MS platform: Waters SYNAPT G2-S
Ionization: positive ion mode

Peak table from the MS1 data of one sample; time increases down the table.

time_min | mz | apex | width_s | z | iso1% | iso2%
1.99 | 267.133 | 3.4e3 | 20 | - | - | -
1.99 | 215.140 | 2.5e3 | 32 | - | - | -
1.99 | 341.081 | 2.5e3 | 37 | - | - | -
1.99 | 110.071 | 2.3e3 | 21 | - | - | -
1.99 | 176.071 | 2.2e3 | 17 | - | - | -
1.99 | 191.070 | 2.2e3 | 44 | - | - | -
1.99 | 253.067 | 1.8e3 | 37 | - | - | -
1.99 | 218.082 | 1.7e3 | 24 | - | - | -
1.99 | 222.113 | 1.7e3 | 29 | - | - | -
2.05 | 145.063 | 3.8e3 | 24 | - | - | -
2.05 | 197.092 | 3.8e3 | 24 | - | - | -
2.05 | 127.051 | 3.8e3 | 25 | - | - | -
2.05 | 165.091 | 3.6e3 | 62 | - | - | -
2.05 | 257.100 | 2.8e3 | 29 | - | - | -
2.05 | 159.078 | 2.1e3 | 49 | - | - | -
2.05 | 164.038 | 2.1e3 | 49 | - | - | -
2.05 | 178.087 | 1.8e3 | 29 | - | - | -
2.13 | 403.156 | 4.8e3 | 36 | - | - | -
2.13 | 185.081 | 3.8e3 | 25 | - | - | -
2.13 | 273.094 | 3.2e3 | 37 | - | - | -
2.13 | 194.081 | 3.1e3 | 32 | - | - | -
2.13 | 151.076 | 3.0e3 | 58 | - | - | -
2.13 | 312.180 | 2.6e3 | 25 | - | - | -
2.13 | 141.092 | 2.4e3 | 25 | - | - | -
2.13 | 295.165 | 2.4e3 | 16 | - | - | -
2.13 | 190.087 | 2.3e3 | 32 | - | - | -
2.13 | 183.065 | 2.1e3 | 32 | - | - | -
2.13 | 236.092 | 2.1e3 | 32 | - | - | -
2.13 | 131.052 | 1.8e3 | 53 | - | - | -
2.13 | 130.087 | 1.4e3 | 29 | - | - | -
2.19 | 133.086 | 2.3e3 | 20 | - | - | -
2.27 | 225.124 | 4.6e3 | 24 | - | - | -
2.27 | 133.102 | 4.5e3 | 41 | - | - | -
2.27 | 179.070 | 3.5e3 | 32 | - | - | -
2.27 | 197.080 | 3.0e3 | 41 | - | - | -
2.27 | 233.118 | 2.5e3 | 37 | - | - | -
2.27 | 135.117 | 2.4e3 | 45 | - | - | -
2.27 | 205.122 | 2.4e3 | 57 | - | - | -
2.27 | 187.111 | 2.3e3 | 24 | - | - | -
2.27 | 439.121 | 1.2e3 | 20 | - | - | -
2.33 | 164.071 | 4.1e3 | 32 | - | - | -
2.33 | 219.064 | 4.0e3 | 32 | - | - | -
2.33 | 379.100 | 3.9e3 | 24 | - | - | -
2.33 | 163.076 | 3.7e3 | 41 | - | - | -
2.33 | 215.104 | 2.6e3 | 22 | - | - | -
2.33 | 151.112 | 2.1e3 | 44 | - | - | -
2.33 | 193.086 | 1.3e3 | 54 | - | - | -
2.41 | 467.187 | 4.4e3 | 20 | - | - | -
2.41 | 353.158 | 3.7e3 | 16 | - | - | -
2.41 | 255.080 | 2.7e3 | 29 | - | - | -
2.41 | 282.170 | 2.7e3 | 42 | - | - | -
2.41 | 313.162 | 2.4e3 | 34 | - | - | -
2.41 | 267.084 | 1.9e3 | 32 | - | - | -
2.47 | 346.222 | 4.7e3 | 29 | - | - | -
2.47 | 197.117 | 4.3e3 | 29 | - | - | -
2.47 | 311.146 | 4.2e3 | 54 | 1 | 27 | -
2.47 | 221.117 | 4.2e3 | 25 | - | - | -
2.47 | 354.135 | 3.4e3 | 20 | - | - | -
2.47 | 183.101 | 3.3e3 | 46 | - | - | -
2.47 | 385.109 | 3.3e3 | 24 | - | - | -
2.47 | 395.131 | 3.3e3 | 25 | - | - | -
2.47 | 128.063 | 3.1e3 | 20 | - | - | -
2.47 | 441.173 | 2.8e3 | 49 | - | - | -
2.47 | 209.154 | 2.7e3 | 45 | - | - | -
2.47 | 249.147 | 2.0e3 | 54 | - | - | -
2.47 | 413.081 | 1.7e3 | 20 | - | - | -
2.47 | 247.096 | 1.6e3 | 44 | - | - | -
2.47 | 215.125 | 1.4e3 | 24 | - | - | -
2.47 | 323.110 | 1.3e3 | 34 | - | - | -
2.53 | 371.131 | 3.2e3 | 41 | - | - | -
2.53 | 191.143 | 2.3e3 | 37 | - | - | -
2.53 | 179.107 | 2.0e3 | 37 | - | - | -
2.53 | 351.141 | 1.9e3 | 17 | - | - | -
2.53 | 379.172 | 1.8e3 | 36 | - | - | -
2.53 | 277.142 | 1.2e3 | 41 | - | - | -
2.61 | 181.086 | 3.6e3 | 49 | - | - | -
2.61 | 245.118 | 2.1e3 | 25 | - | - | -
2.61 | 355.100 | 2.1e3 | 41 | - | - | -
2.61 | 290.141 | 2.0e3 | 34 | - | - | -
2.61 | 161.061 | 2.0e3 | 49 | - | - | -
2.61 | 133.065 | 1.9e3 | 62 | - | - | -
2.61 | 277.106 | 1.6e3 | 32 | - | - | -
2.61 | 251.090 | 1.4e3 | 33 | - | - | -
2.61 | 263.127 | 1.4e3 | 40 | - | - | -
2.67 | 107.086 | 4.7e3 | 17 | - | - | -
2.67 | 121.102 | 4.2e3 | 29 | - | - | -
2.67 | 345.152 | 3.8e3 | 20 | - | - | -
2.67 | 263.089 | 3.8e3 | 22 | - | - | -
2.67 | 405.113 | 1.5e3 | 17 | - | - | -
2.67 | 109.102 | 1.2e3 | 69 | - | - | -
2.67 | 259.097 | 8.5e2 | 29 | - | - | -
2.75 | 245.150 | 4.2e3 | 20 | - | - | -
2.75 | 445.168 | 4.0e3 | 25 | - | - | -
2.75 | 355.172 | 3.3e3 | 32 | - | - | -
2.75 | 266.104 | 2.6e3 | 37 | - | - | -
2.75 | 125.024 | 2.5e3 | 20 | - | - | -
2.75 | 280.117 | 2.3e3 | 17 | - | - | -
2.75 | 148.077 | 2.0e3 | 34 | - | - | -
2.75 | 195.100 | 1.8e3 | 53 | - | - | -
2.75 | 161.133 | 1.6e3 | 77 | - | - | -
2.75 | 453.173 | 1.0e3 | 45 | - | - | -
2.75 | 355.137 | 9.7e2 | 45 | - | - | -
2.81 | 211.094 | 4.8e3 | 17 | - | - | -
2.81 | 304.119 | 3.1e3 | 53 | - | - | -
2.81 | 137.097 | 2.9e3 | 66 | - | - | -
2.81 | 275.089 | 2.8e3 | 29 | - | - | -
2.81 | 303.086 | 2.4e3 | 29 | - | - | -
2.81 | 163.113 | 1.9e3 | 37 | - | - | -
2.81 | 237.110 | 1.4e3 | 42 | - | - | -
2.81 | 237.148 | 7.9e2 | 109 | - | - | -
2.89 | 207.138 | 3.2e3 | 32 | - | - | -
2.89 | 297.130 | 1.4e3 | 57 | - | - | -
2.89 | 267.158 | 9.7e2 | 29 | - | - | -
2.89 | 377.085 | 6.5e2 | 20 | - | - | -
2.95 | 332.153 | 4.2e3 | 25 | - | - | -
2.95 | 307.115 | 4.0e3 | 28 | 1 | 19 | -
2.95 | 270.170 | 3.6e3 | 28 | - | - | -
2.95 | 239.126 | 3.5e3 | 37 | - | - | -
2.95 | 249.074 | 3.4e3 | 28 | - | - | -
2.95 | 283.151 | 2.2e3 | 24 | - | - | -
2.95 | 323.147 | 1.1e3 | 42 | - | - | -
2.95 | 217.086 | 1.1e3 | 28 | - | - | -
2.95 | 279.158 | 9.4e2 | 97 | - | - | -
2.95 | 294.138 | 8.2e2 | 69 | - | - | -
3.01 | 201.164 | 1.4e3 | 90 | - | - | -
3.09 | 453.208 | 3.6e3 | 37 | - | - | -
3.09 | 111.081 | 3.0e3 | 32 | - | - | -
3.09 | 255.119 | 2.3e3 | 49 | - | - | -
3.09 | 281.136 | 2.2e3 | 17 | - | - | -
3.09 | 311.183 | 2.1e3 | 49 | - | - | -
3.09 | 427.193 | 2.0e3 | 69 | - | - | -
3.09 | 421.107 | 1.6e3 | 37 | - | - | -
3.09 | 297.167 | 1.5e3 | 45 | - | - | -
3.09 | 325.161 | 1.5e3 | 44 | - | - | -
3.09 | 307.152 | 1.5e3 | 33 | - | - | -
3.09 | 219.174 | 1.5e3 | 37 | - | - | -
3.09 | 371.166 | 1.4e3 | 33 | - | - | -
3.09 | 451.160 | 1.1e3 | 37 | - | - | -
3.15 | 253.143 | 3.8e3 | 17 | - | - | -
3.15 | 235.133 | 3.4e3 | 17 | - | - | -
3.15 | 235.096 | 3.0e3 | 20 | - | - | -
3.15 | 467.153 | 2.4e3 | 20 | - | - | -
3.15 | 264.122 | 1.8e3 | 28 | - | - | -
3.15 | 274.092 | 4.9e2 | 45 | - | - | -
3.23 | 128.063 | 4.6e3 | 17 | - | - | -
3.23 | 189.091 | 3.5e3 | 17 | - | - | -
3.23 | 115.055 | 3.5e3 | 17 | - | - | -
3.23 | 161.096 | 2.6e3 | 25 | - | - | -
3.23 | 243.120 | 2.4e3 | 13 | - | - | -
3.23 | 323.156 | 2.2e3 | 24 | - | - | -
3.23 | 251.164 | 1.3e3 | 40 | - | - | -
3.23 | 388.233 | 9.7e2 | 24 | - | - | -
3.23 | 187.127 | 6.2e2 | 48 | - | - | -
3.29 | 181.086 | 4.4e3 | 17 | - | - | -
3.29 | 221.117 | 2.7e3 | 28 | - | - | -
3.29 | 140.069 | 1.9e3 | 82 | - | - | -
3.29 | 370.129 | 1.8e3 | 17 | - | - | -
3.29 | 469.163 | 1.7e3 | 20 | - | - | -
3.29 | 411.164 | 1.7e3 | 20 | - | - | -
3.29 | 286.109 | 1.6e3 | 25 | - | - | -
3.29 | 313.111 | 1.1e3 | 20 | - | - | -
3.29 | 454.212 | 8.6e2 | 57 | - | - | -
3.29 | 306.136 | 8.2e2 | 60 | - | - | -
3.29 | 380.204 | 8.1e2 | 24 | - | - | -
3.37 | 173.133 | 4.7e3 | 15 | - | - | -
3.37 | 219.138 | 3.9e3 | 15 | - | - | -
3.37 | 260.089 | 3.6e3 | 17 | - | - | -
3.37 | 465.170 | 3.3e3 | 20 | - | - | -
3.37 | 249.148 | 3.1e3 | 15 | - | - | -
3.37 | 288.127 | 2.5e3 | 25 | - | - | -
3.37 | 252.124 | 1.3e3 | 40 | - | - | -
3.37 | 263.164 | 5.7e2 | 62 | - | - | -
3.37 | 158.962 | 5.6e2 | 32 | - | - | -
3.42 | 253.105 | 2.8e3 | 17 | - | - | -
3.42 | 347.154 | 2.6e3 | 28 | - | - | -
3.42 | 273.167 | 2.4e3 | 20 | - | - | -
3.42 | 337.162 | 2.3e3 | 45 | - | - | -
3.42 | 374.252 | 1.9e3 | 37 | - | - | -
3.42 | 295.095 | 1.4e3 | 33 | - | - | -
3.42 | 391.137 | 9.2e2 | 32 | - | - | -
3.42 | 397.145 | 8.6e2 | 45 | - | - | -
3.42 | 431.183 | 5.9e2 | 35 | - | - | -
3.48 | 335.147 | 3.7e3 | 20 | - | - | -
3.48 | 437.141 | 3.4e3 | 20 | - | - | -
3.48 | 327.105 | 3.4e3 | 24 | - | - | -
3.48 | 247.094 | 2.8e3 | 40 | - | - | -
3.48 | 229.141 | 1.7e3 | 37 | - | - | -
3.48 | 197.129 | 1.2e3 | 15 | - | - | -
3.48 | 365.160 | 1.1e3 | 28 | - | - | -
3.48 | 379.137 | 1.0e3 | 32 | - | - | -
3.56 | 409.145 | 4.3e3 | 13 | - | - | -
3.56 | 237.044 | 3.7e3 | 13 | - | - | -
3.56 | 429.185 | 3.3e3 | 20 | - | - | -
3.56 | 135.045 | 3.2e3 | 20 | - | - | -
3.56 | 293.136 | 3.1e3 | 94 | - | - | -
3.56 | 445.166 | 2.9e3 | 20 | - | - | -
3.56 | 239.126 | 2.4e3 | 25 | - | - | -
3.56 | 175.148 | 2.2e3 | 17 | - | - | -
3.56 | 233.154 | 1.8e3 | 17 | - | - | -
3.56 | 448.253 | 1.6e3 | 25 | - | - | -
3.56 | 139.075 | 1.2e3 | 15 | - | - | -
3.56 | 293.173 | 1.1e3 | 60 | - | - | -
3.62 | 455.224 | 4.1e3 | 69 | - | - | -
3.62 | 269.136 | 3.7e3 | 17 | - | - | -
3.62 | 253.180 | 3.3e3 | 37 | - | - | -
3.62 | 411.199 | 2.6e3 | 23 | - | - | -
3.62 | 125.097 | 1.9e3 | 25 | - | - | -
3.62 | 547.197 | 1.8e3 | 33 | - | - | -
3.62 | 427.229 | 9.2e2 | 62 | - | - | -
3.62 | 136.931 | 7.2e2 | 97 | - | - | -
3.62 | 207.111 | 6.8e2 | 48 | - | - | -
3.62 | 271.097 | 3.6e2 | 17 | - | - | -
3.70 | 225.044 | 2.0e3 | 17 | - | - | -
3.70 | 231.061 | 1.3e3 | 20 | - | - | -
3.70 | 371.170 | 8.2e2 | 44 | - | - | -
3.70 | 411.235 | 6.4e2 | 35 | - | - | -
3.76 | 394.197 | 3.7e3 | 25 | - | - | -
3.76 | 367.137 | 3.6e3 | 28 | - | - | -
3.76 | 151.112 | 2.5e3 | 17 | - | - | -
3.76 | 239.091 | 1.9e3 | 25 | - | - | -
3.76 | 416.077 | 1.2e3 | 28 | - | - | -
3.76 | 173.079 | 8.0e2 | 187 | - | - | -
3.84 | 307.116 | 4.6e3 | 15 | - | - | -
3.84 | 469.178 | 3.7e3 | 44 | - | - | -
3.84 | 191.143 | 3.5e3 | 28 | - | - | -
3.84 | 199.021 | 2.8e3 | 32 | - | - | -
3.84 | 231.100 | 2.7e3 | 20 | - | - | -
3.84 | 231.137 | 2.7e3 | 25 | - | - | -
3.84 | 393.116 | 2.7e3 | 20 | - | - | -
3.84 | 305.136 | 2.6e3 | 32 | - | - | -
3.84 | 203.107 | 2.0e3 | 15 | - | - | -
3.84 | 221.116 | 1.6e3 | 20 | - | - | -
3.84 | 153.055 | 1.5e3 | 45 | - | - | -
3.84 | 507.240 | 1.5e3 | 20 | - | - | -
3.84 | 221.154 | 1.5e3 | 25 | - | - | -
3.84 | 459.103 | 1.1e3 | 52 | - | - | -
3.84 | 185.132 | 9.7e2 | 20 | - | - | -
3.84 | 144.992 | 6.7e2 | 48 | - | - | -
3.84 | 147.046 | 5.7e2 | 28 | - | - | -
3.84 | 181.123 | 5.7e2 | 20 | - | - | -
3.84 | 409.218 | 5.5e2 | 74 | - | - | -
3.90 | 842.288 | 3.0e3 | 24 | - | - | -
3.90 | 161.097 | 2.9e3 | 17 | - | - | -
3.90 | 213.128 | 2.7e3 | 17 | - | - | -
3.90 | 401.139 | 2.6e3 | 20 | - | - | -
3.90 | 253.142 | 2.4e3 | 17 | - | - | -
3.90 | 471.220 | 2.4e3 | 20 | - | - | -
3.90 | 399.163 | 2.4e3 | 17 | - | - | -
3.90 | 141.070 | 2.3e3 | 17 | - | - | -
3.90 | 301.142 | 2.2e3 | 29 | - | - | -
3.90 | 321.167 | 1.9e3 | 17 | - | - | -
3.90 | 155.086 | 1.8e3 | 17 | - | - | -
3.90 | 197.133 | 1.6e3 | 20 | - | - | -
3.90 | 419.101 | 1.6e3 | 24 | - | - | -
3.90 | 333.130 | 1.5e3 | 40 | - | - | -
3.90 | 179.070 | 7.9e2 | 37 | - | - | -
3.90 | 165.128 | 5.9e2 | 37 | - | - | -
3.96 | 223.096 | 4.5e3 | 15 | - | - | -
3.96 | 263.089 | 4.2e3 | 15 | - | - | -
3.96 | 229.083 | 4.1e3 | 24 | - | - | -
3.96 | 165.055 | 4.0e3 | 28 | - | - | -
3.96 | 167.107 | 3.4e3 | 20 | - | - | -
3.96 | 271.153 | 2.6e3 | 33 | - | - | -
3.96 | 421.114 | 1.9e3 | 32 | - | - | -
3.96 | 112.956 | 6.1e2 | 65 | - | - | -
3.96 | 411.167 | 4.6e2 | 32 | - | - | -
4.03 | 185.116 | 3.9e3 | 15 | - | - | -
4.03 | 215.107 | 3.6e3 | 24 | - | - | -
4.03 | 217.087 | 3.3e3 | 33 | - | - | -
4.03 | 193.122 | 3.0e3 | 28 | - | - | -
4.03 | 405.115 | 2.0e3 | 32 | - | - | -
4.03 | 455.087 | 1.3e3 | 29 | - | - | -
4.03 | 277.143 | 1.1e3 | 72 | - | - | -
4.03 | 218.928 | 5.3e2 | 65 | - | - | -
4.09 | 195.138 | 9.9e2 | 45 | - | - | -
4.17 | 229.123 | 3.9e3 | 17 | - | - | -
4.17 | 153.070 | 3.8e3 | 25 | - | - | -
4.17 | 142.078 | 3.8e3 | 25 | - | - | -
4.17 | 211.112 | 3.8e3 | 20 | - | - | -
4.17 | 168.082 | 3.7e3 | 25 | - | - | -
4.17 | 289.142 | 3.5e3 | 25 | - | - | -
4.17 | 309.112 | 3.1e3 | 12 | - | - | -
4.17 | 152.063 | 2.9e3 | 25 | - | - | -
4.17 | 127.055 | 2.6e3 | 17 | - | - | -
4.17 | 121.065 | 2.4e3 | 17 | - | - | -
4.17 | 103.055 | 2.4e3 | 25 | - | - | -
4.17 | 203.072 | 1.8e3 | 12 | - | - | -
4.17 | 318.055 | 8.4e2 | 20 | - | - | -
4.23 | 267.098 | 3.4e3 | 13 | - | - | -
4.23 | 204.087 | 1.5e3 | 29 | - | - | -
4.31 | 495.183 | 4.3e3 | 17 | - | - | -
4.31 | 326.196 | 4.2e3 | 20 | - | - | -
4.31 | 341.102 | 3.6e3 | 15 | - | - | -
4.31 | 201.091 | 3.1e3 | 24 | - | - | -
4.31 | 151.076 | 3.0e3 | 44 | - | - | -
4.31 | 358.049 | 2.8e3 | 12 | - | - | -
4.31 | 203.046 | 2.2e3 | 12 | - | - | -
4.31 | 433.080 | 2.2e3 | 29 | - | - | -
4.31 | 430.034 | 2.2e3 | 17 | - | - | -
4.31 | 523.252 | 2.1e3 | 33 | 1 | 42 | -
4.31 | 182.058 | 1.8e3 | 24 | - | - | -
4.31 | 195.101 | 1.3e3 | 25 | - | - | -
4.31 | 217.044 | 1.3e3 | 33 | - | - | -
4.31 | 301.075 | 9.7e2 | 122 | - | - | -
4.37 | 473.198 | 3.8e3 | 29 | - | - | -
4.37 | 507.081 | 3.6e3 | 45 | - | - | -
4.37 | 159.039 | 3.0e3 | 12 | - | - | -
4.37 | 469.063 | 2.7e3 | 17 | - | - | -
4.37 | 423.126 | 2.4e3 | 40 | - | - | -
4.37 | 337.162 | 2.3e3 | 17 | - | - | -
4.37 | 467.151 | 1.5e3 | 25 | - | - | -
4.37 | 335.092 | 1.1e3 | 24 | - | - | -
4.37 | 455.187 | 1.1e3 | 57 | - | - | -
4.37 | 414.269 | 9.8e2 | 98 | - | - | -
4.43 | 221.116 | 3.3e3 | 15 | - | - | -
4.43 | 383.131 | 3.2e3 | 12 | - | - | -
4.43 | 175.148 | 8.8e2 | 25 | - | - | -
4.51 | 413.139 | 4.2e3 | 20 | 1 | 26 | -
4.51 | 285.185 | 3.3e3 | 28 | - | - | -
4.51 | 409.146 | 2.5e3 | 40 | - | - | -
4.51 | 130.967 | 6.9e2 | 142 | - | - | -
4.57 | 163.112 | 4.5e3 | 17 | - | - | -
4.57 | 249.148 | 4.2e3 | 20 | - | - | -
4.57 | 165.127 | 4.1e3 | 24 | - | - | -
4.57 | 199.076 | 3.7e3 | 32 | - | - | -
4.57 | 201.127 | 3.5e3 | 17 | - | - | -
4.57 | 171.081 | 3.4e3 | 37 | - | - | -
4.57 | 797.251 | 3.1e3 | 36 | - | - | -
4.57 | 199.021 | 2.9e3 | 28 | - | - | -
4.57 | 209.115 | 2.5e3 | 21 | - | - | -
4.57 | 211.112 | 2.5e3 | 25 | - | - | -
4.57 | 183.117 | 2.4e3 | 17 | - | - | -
4.57 | 213.127 | 2.0e3 | 49 | - | - | -
4.57 | 189.128 | 1.6e3 | 40 | - | - | -
4.57 | 109.102 | 1.5e3 | 17 | - | - | -
4.57 | 351.142 | 1.2e3 | 36 | - | - | -
4.57 | 185.133 | 9.2e2 | 37 | - | - | -
4.57 | 263.126 | 8.6e2 | 40 | - | - | -
4.57 | 357.189 | 6.1e2 | 24 | - | - | -
4.65 | 116.060 | 4.7e3 | 21 | - | - | -
4.65 | 141.019 | 4.6e3 | 12 | - | - | -
4.65 | 147.117 | 4.0e3 | 12 | - | - | -
4.65 | 143.086 | 4.0e3 | 17 | - | - | -
4.65 | 195.138 | 3.5e3 | 13 | - | - | -
4.65 | 291.031 | 3.3e3 | 25 | - | - | -
4.65 | 175.112 | 2.8e3 | 28 | - | - | -
4.65 | 469.203 | 2.8e3 | 21 | - | - | -
4.65 | 157.101 | 2.7e3 | 17 | - | - | -
4.65 | 235.169 | 2.4e3 | 25 | - | - | -
4.65 | 301.162 | 2.1e3 | 32 | - | - | -
4.65 | 433.118 | 2.0e3 | 32 | - | - | -
4.65 | 217.123 | 1.8e3 | 28 | - | - | -
4.65 | 142.078 | 1.1e3 | 25 | - | - | -
4.65 | 309.134 | 1.0e3 | 57 | - | - | -
4.65 | 113.024 | 7.9e2 | 28 | - | - | -
4.65 | 297.113 | 7.0e2 | 24 | - | - | -
4.65 | 277.139 | 6.5e2 | 40 | - | - | -
4.71 | 233.117 | 3.3e3 | 17 | - | - | -
4.71 | 137.060 | 2.4e3 | 17 | - | - | -
4.71 | 115.039 | 1.4e3 | 20 | - | - | -
4.71 | 289.104 | 1.1e3 | 57 | - | - | -
4.71 | 451.152 | 7.2e2 | 48 | - | - | -
4.71 | 142.967 | 6.3e2 | 153 | - | - | -
4.71 | 187.127 | 4.4e2 | 65 | - | - | -
4.79 | 333.131 | 3.8e3 | 15 | - | - | -
4.79 | 281.077 | 3.7e3 | 28 | - | - | -
4.79 | 354.227 | 2.9e3 | 32 | - | - | -
4.79 | 387.162 | 2.0e3 | 15 | - | - | -
4.85 | 419.130 | 4.4e3 | 20 | 1 | 22 | -
4.85 | 370.223 | 4.3e3 | 17 | - | - | -
4.85 | 219.138 | 3.6e3 | 12 | - | - | -
4.85 | 163.112 | 3.3e3 | 17 | - | - | -
4.85 | 172.977 | 2.5e3 | 33 | - | - | -
4.85 | 453.163 | 2.3e3 | 20 | - | - | -
4.85 | 459.115 | 7.1e2 | 20 | - | - | -
4.85 | 201.956 | 4.0e2 | 85 | - | - | -
4.91 | 445.146 | 3.4e3 | 25 | - | - | -
4.91 | 191.143 | 1.8e3 | 15 | - | - | -
4.91 | 453.105 | 1.2e3 | 28 | - | - | -
4.98 | 479.117 | 1.8e3 | 21 | - | - | -
4.98 | 356.243 | 1.7e3 | 20 | - | - | -
4.98 | 192.923 | 9.5e2 | 137 | - | - | -
4.98 | 323.183 | 9.0e2 | 28 | - | - | -
4.98 | 236.938 | 8.6e2 | 85 | - | - | -
4.98 | 486.232 | 8.2e2 | 23 | - | - | -
4.98 | 229.141 | 7.2e2 | 35 | - | - | -
4.98 | 223.907 | 7.0e2 | 63 | - | - | -
4.98 | 315.121 | 5.3e2 | 36 | - | - | -
4.98 | 291.156 | 5.0e2 | 40 | - | - | -
4.98 | 156.042 | 4.5e2 | 78 | - | - | -
5.04 | 411.162 | 3.9e3 | 16 | - | - | -
5.04 | 338.141 | 1.5e3 | 16 | - | - | -
5.04 | 190.933 | 1.3e3 | 56 | - | - | -
5.04 | 171.150 | 8.7e2 | 177 | - | - | -
5.12 | 413.140 | 2.9e3 | 21 | - | - | -
5.12 | 137.988 | 2.6e3 | 97 | - | - | -
5.12 | 223.169 | 2.2e3 | 25 | - | - | -
5.12 | 281.173 | 2.0e3 | 28 | - | - | -
5.12 | 451.187 | 1.6e3 | 16 | - | - | -
5.12 | 327.089 | 1.5e3 | 20 | - | - | -
